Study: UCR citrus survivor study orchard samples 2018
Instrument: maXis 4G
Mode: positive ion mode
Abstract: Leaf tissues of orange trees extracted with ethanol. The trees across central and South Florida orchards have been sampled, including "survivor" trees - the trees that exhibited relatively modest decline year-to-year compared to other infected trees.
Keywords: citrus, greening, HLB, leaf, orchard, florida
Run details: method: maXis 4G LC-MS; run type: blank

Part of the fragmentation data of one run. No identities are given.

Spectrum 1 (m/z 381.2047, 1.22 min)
175.0410 | 18%
213.0547 | 10%
214.0620 | 17%
229.0887 | 28%
257.0691 | 34%
258.0876 | 15%
262.7061 | 13%
266.0710 | 34%
267.0256 | 10%
267.0776 | 14%
285.0478 | 36%
290.9952 | 12%
303.0534 | 18%
313.1429 | 78%
314.1475 | 38%
323.1559 | 9%
331.2196 | 10%
362.0945 | 18%
362.2826 | 10%
371.1036 | 100%
377.9254 | 13%
378.9536 | 10%

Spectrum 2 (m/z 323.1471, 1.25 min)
117.9690 | 6%
181.0630 | 5%
211.0750 | 6%
213.0535 | 22%
215.0643 | 5%
229.0467 | 7%
229.0895 | 11%
239.0694 | 7%
241.0437 | 8%
255.0594 | 6%
258.0708 | 6%
259.0945 | 8%
281.0777 | 100%
281.2501 | 4%
282.0808 | 15%
283.0821 | 5%
290.0770 | 8%
297.1102 | 12%
299.0925 | 13%
307.0894 | 5%
314.1223 | 5%
323.1472 | 14%

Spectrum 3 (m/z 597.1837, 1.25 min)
175.0384 | 19%
199.1122 | 19%
257.0653 | 25%
259.0990 | 23%
264.0744 | 54%
285.0242 | 23%
327.1575 | 20%
350.1364 | 49%
366.1209 | 25%
369.1054 | 100%
370.0948 | 84%
371.1034 | 37%
378.1120 | 33%
379.1088 | 72%
380.0988 | 30%
404.2355 | 18%
482.1660 | 19%
483.1635 | 19%
484.1170 | 19%
484.6614 | 49%
485.1413 | 21%
512.0847 | 19%

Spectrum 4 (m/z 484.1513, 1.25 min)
187.0425 | 4%
201.0600 | 5%
205.0491 | 5%
213.0517 | 6%
227.0664 | 6%
229.0501 | 7%
229.0847 | 19%
243.1039 | 8%
251.0697 | 11%
252.0713 | 5%
253.0762 | 11%
259.0970 | 100%
260.1022 | 5%

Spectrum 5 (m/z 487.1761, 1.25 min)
189.0562 | 8%
201.0555 | 5%
205.0476 | 6%
213.0546 | 5%
217.0479 | 6%
227.0682 | 4%
229.0491 | 18%
229.0878 | 15%
230.0916 | 5%
243.1023 | 12%
259.0971 | 100%
260.1014 | 21%

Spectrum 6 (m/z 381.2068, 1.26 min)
123.0978 | 15%
171.0421 | 12%
173.1275 | 12%
176.0435 | 27%
215.0311 | 12%
215.0751 | 13%
219.0425 | 12%
228.0721 | 20%
248.0570 | 34%
257.0767 | 55%
258.0789 | 25%
266.0678 | 40%
275.0764 | 17%
285.0425 | 39%
294.1192 | 15%
303.0546 | 18%
313.1452 | 97%
314.1455 | 23%
362.0967 | 14%
363.1068 | 13%
371.1043 | 100%
372.1092 | 22%

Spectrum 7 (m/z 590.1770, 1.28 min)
81.0303 | 16%
125.0579 | 22%
183.0970 | 6%
229.0857 | 6%
243.1716 | 36%
244.1748 | 8%
257.0644 | 21%
265.0863 | 22%
266.0787 | 6%
267.0956 | 9%
275.0759 | 8%
345.2401 | 100%
346.2412 | 32%
347.2455 | 7%
349.1402 | 56%
350.1457 | 8%
361.2324 | 8%
371.1049 | 31%
380.0566 | 6%
380.1125 | 6%
476.1465 | 19%
477.1433 | 6%

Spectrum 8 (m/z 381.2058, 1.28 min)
213.0610 | 11%
229.0543 | 6%
229.0866 | 20%
230.0886 | 7%
257.0630 | 16%
258.0761 | 6%
270.0971 | 6%
271.0273 | 9%
271.0985 | 6%
277.0713 | 6%
303.0530 | 15%
313.1443 | 48%
314.1503 | 14%
325.1486 | 5%
332.0462 | 5%
357.1737 | 7%
362.0983 | 18%
370.1188 | 10%
371.1031 | 100%
371.3017 | 6%
372.1114 | 13%
381.2054 | 20%

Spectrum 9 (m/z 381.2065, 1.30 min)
88.1239 | 5%
155.0357 | 5%
155.0804 | 10%
175.0400 | 5%
203.2027 | 6%
215.0327 | 5%
221.0110 | 5%
229.0831 | 19%
243.1030 | 5%
251.0687 | 16%
257.0618 | 20%
266.0646 | 22%
267.0290 | 6%
285.0463 | 6%
303.0558 | 6%
313.1412 | 46%
314.1477 | 10%
346.8442 | 5%
362.1019 | 12%
364.0991 | 5%
371.1071 | 100%
379.1205 | 6%

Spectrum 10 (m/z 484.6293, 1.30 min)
205.0489 | 7%
217.0493 | 4%
229.0483 | 7%
229.0870 | 16%
230.0899 | 7%
243.1020 | 9%
259.0954 | 100%
260.0990 | 14%

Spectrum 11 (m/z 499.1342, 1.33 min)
175.1564 | 9%
189.0525 | 22%
201.0526 | 11%
213.0515 | 14%
215.0281 | 13%
217.0553 | 8%
227.0688 | 19%
229.0525 | 20%
229.0873 | 34%
243.0975 | 14%
251.0653 | 20%
252.0690 | 17%
259.0931 | 100%
267.0956 | 29%
268.1056 | 29%
269.1010 | 11%
297.0865 | 10%
371.1065 | 10%
384.1178 | 10%
385.0858 | 8%
394.0907 | 11%
414.0463 | 9%

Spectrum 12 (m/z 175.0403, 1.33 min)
85.0282 | 7%
91.0489 | 10%
119.0015 | 5%
134.0217 | 6%
140.0230 | 6%
141.9790 | 6%
147.0428 | 21%
151.0173 | 5%
151.9773 | 8%
152.0300 | 7%
160.0583 | 8%
161.0379 | 17%
162.0422 | 8%
170.0407 | 16%
172.0351 | 2%
175.0413 | 100%

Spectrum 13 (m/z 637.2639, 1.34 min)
81.0701 | 24%
95.0832 | 40%
141.0212 | 28%
163.1466 | 48%
175.0361 | 18%
177.0434 | 34%
203.1760 | 19%
211.0805 | 24%
229.0889 | 47%
266.0641 | 21%
275.0814 | 22%
303.0522 | 43%
325.0263 | 18%
367.1617 | 24%
369.1058 | 51%
371.1084 | 100%
379.2137 | 25%
380.1157 | 25%
387.1152 | 36%
405.1227 | 59%
407.1211 | 25%
598.1932 | 32%

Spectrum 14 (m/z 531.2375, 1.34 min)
132.9873 | 14%
147.1178 | 38%
159.0251 | 15%
163.1503 | 18%
203.1823 | 17%
229.0817 | 16%
241.1115 | 14%
251.0656 | 16%
255.0654 | 14%
259.0945 | 100%
259.1646 | 21%
287.1247 | 15%
300.1667 | 17%
309.0719 | 28%
365.1763 | 29%
401.1251 | 24%
403.0864 | 41%
414.1555 | 21%
419.1567 | 18%
420.1722 | 15%
426.1469 | 16%
470.9322 | 15%

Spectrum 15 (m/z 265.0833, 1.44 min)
85.0625 | 4%
128.9815 | 4%
141.0212 | 4%
151.1138 | 5%
153.0540 | 4%
159.0419 | 3%
183.0053 | 4%
189.9922 | 4%
192.9780 | 4%
195.0588 | 5%
200.0560 | 7%
204.0492 | 6%
206.1130 | 3%
210.0786 | 5%
218.0682 | 5%
222.9006 | 3%
223.0992 | 5%
229.0832 | 7%
241.0926 | 3%
243.0618 | 3%
245.1225 | 4%
265.0855 | 100%

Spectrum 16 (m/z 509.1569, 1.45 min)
251.0691 | 36%
252.0688 | 7%
265.0836 | 13%
269.0812 | 6%
281.0783 | 100%
282.0813 | 19%
299.0862 | 19%

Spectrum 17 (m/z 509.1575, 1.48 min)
251.0680 | 32%
252.0723 | 6%
265.0843 | 10%
267.1011 | 5%
269.0776 | 8%
281.0788 | 100%
282.0835 | 15%
299.0888 | 22%

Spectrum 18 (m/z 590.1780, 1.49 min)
81.0320 | 20%
125.0564 | 28%
183.1016 | 11%
243.1708 | 59%
244.1733 | 11%
257.0620 | 10%
261.1831 | 12%
265.0856 | 27%
266.0780 | 19%
285.0482 | 9%
303.0563 | 12%
328.1687 | 10%
331.0553 | 10%
345.2406 | 100%
346.2441 | 25%
349.1408 | 63%
361.2318 | 14%
371.1069 | 42%
380.1102 | 17%
381.1221 | 8%
476.1357 | 13%
477.1445 | 13%

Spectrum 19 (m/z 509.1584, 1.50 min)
251.0700 | 44%
252.0717 | 9%
265.0841 | 12%
269.0796 | 10%
281.0792 | 100%
282.0840 | 15%
299.0896 | 25%
300.0942 | 7%

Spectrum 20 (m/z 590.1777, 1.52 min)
81.0310 | 29%
90.9786 | 8%
125.0572 | 27%
187.0430 | 8%
229.0894 | 11%
243.1737 | 43%
257.0651 | 14%
261.1786 | 9%
265.0835 | 34%
266.0712 | 11%
275.0803 | 7%
303.0551 | 7%
331.0481 | 11%
345.2405 | 100%
346.2401 | 13%
349.1399 | 60%
350.1505 | 15%
361.2369 | 10%
362.1056 | 8%
371.1052 | 30%
380.1093 | 8%
476.1403 | 22%

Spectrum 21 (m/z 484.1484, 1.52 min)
217.0506 | 6%
229.0501 | 9%
229.0871 | 17%
230.0887 | 5%
243.1023 | 11%
244.0729 | 4%
251.0709 | 9%
252.0710 | 15%
253.0753 | 10%
259.0975 | 100%
260.1028 | 10%
270.0797 | 6%
369.1085 | 5%
370.0870 | 4%
378.1098 | 5%

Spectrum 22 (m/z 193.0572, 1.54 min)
100.0248 | 16%
110.0192 | 17%
131.0468 | 14%
133.0624 | 16%
134.0197 | 59%
135.0362 | 12%
142.0506 | 19%
143.0246 | 28%
147.1195 | 12%
148.0597 | 16%
152.0314 | 82%
157.0999 | 12%
159.1199 | 14%
161.0363 | 100%
169.0319 | 12%
170.0411 | 66%
172.0255 | 15%
176.0444 | 13%
179.0493 | 40%
191.0548 | 24%
191.1154 | 13%
193.0574 | 43%

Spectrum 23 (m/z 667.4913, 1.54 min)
81.0293 | 6%
125.0560 | 16%
203.1823 | 7%
243.1729 | 25%
244.1771 | 8%
345.2416 | 100%
346.2437 | 27%
349.1404 | 14%

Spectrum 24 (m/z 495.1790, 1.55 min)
251.0680 | 30%
252.0730 | 4%
265.0846 | 100%
266.0868 | 14%
267.0993 | 44%
268.1032 | 7%
285.1109 | 6%

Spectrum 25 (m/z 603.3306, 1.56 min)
81.0320 | 17%
125.0582 | 25%
163.1484 | 5%
183.1032 | 7%
185.0614 | 6%
229.0863 | 9%
231.0681 | 4%
243.1706 | 27%
244.1758 | 9%
262.1912 | 4%
266.0689 | 5%
281.0846 | 8%
285.0440 | 6%
345.2421 | 100%
346.2457 | 20%
347.2483 | 5%
349.0554 | 4%
349.1414 | 23%
386.1094 | 11%
387.1123 | 6%
491.1414 | 6%
492.1507 | 5%

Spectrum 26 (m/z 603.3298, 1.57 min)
81.0325 | 15%
125.0565 | 43%
177.1701 | 5%
203.1802 | 7%
213.0582 | 8%
229.0878 | 15%
243.1721 | 30%
257.0669 | 5%
259.1014 | 7%
271.2436 | 4%
272.0726 | 5%
281.0755 | 16%
285.0410 | 5%
320.1092 | 5%
345.2397 | 100%
346.2425 | 28%
349.1427 | 43%
373.1301 | 6%
375.1208 | 6%
386.1084 | 24%
386.2845 | 5%
491.1363 | 12%

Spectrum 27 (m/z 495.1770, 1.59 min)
251.0678 | 29%
265.0836 | 100%
266.0884 | 11%
267.0986 | 35%
268.1021 | 5%
269.0765 | 5%
285.1076 | 4%

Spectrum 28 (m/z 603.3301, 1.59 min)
81.0307 | 24%
125.0578 | 30%
143.0676 | 6%
183.1035 | 10%
227.0679 | 11%
229.0820 | 13%
243.1701 | 38%
244.1703 | 7%
257.0621 | 9%
259.0935 | 6%
281.0781 | 21%
282.0759 | 8%
327.1586 | 10%
345.2415 | 100%
346.2414 | 41%
349.1409 | 48%
372.1215 | 6%
377.1241 | 7%
386.1053 | 16%
391.0737 | 8%
491.1467 | 21%
491.6505 | 9%

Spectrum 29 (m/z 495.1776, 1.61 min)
251.0688 | 24%
265.0844 | 100%
266.0868 | 16%
267.1006 | 34%
268.1016 | 6%
269.0822 | 4%

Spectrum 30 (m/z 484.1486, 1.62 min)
175.0359 | 7%
189.0521 | 9%
201.0551 | 6%
205.0504 | 13%
213.0583 | 7%
217.0440 | 5%
229.0492 | 21%
229.0868 | 26%
230.0522 | 4%
243.1014 | 16%
251.0709 | 10%
252.0740 | 18%
253.0779 | 13%
259.0974 | 100%
260.0980 | 12%
269.0754 | 4%
273.0823 | 5%
370.0939 | 8%
379.0893 | 7%
382.1231 | 4%
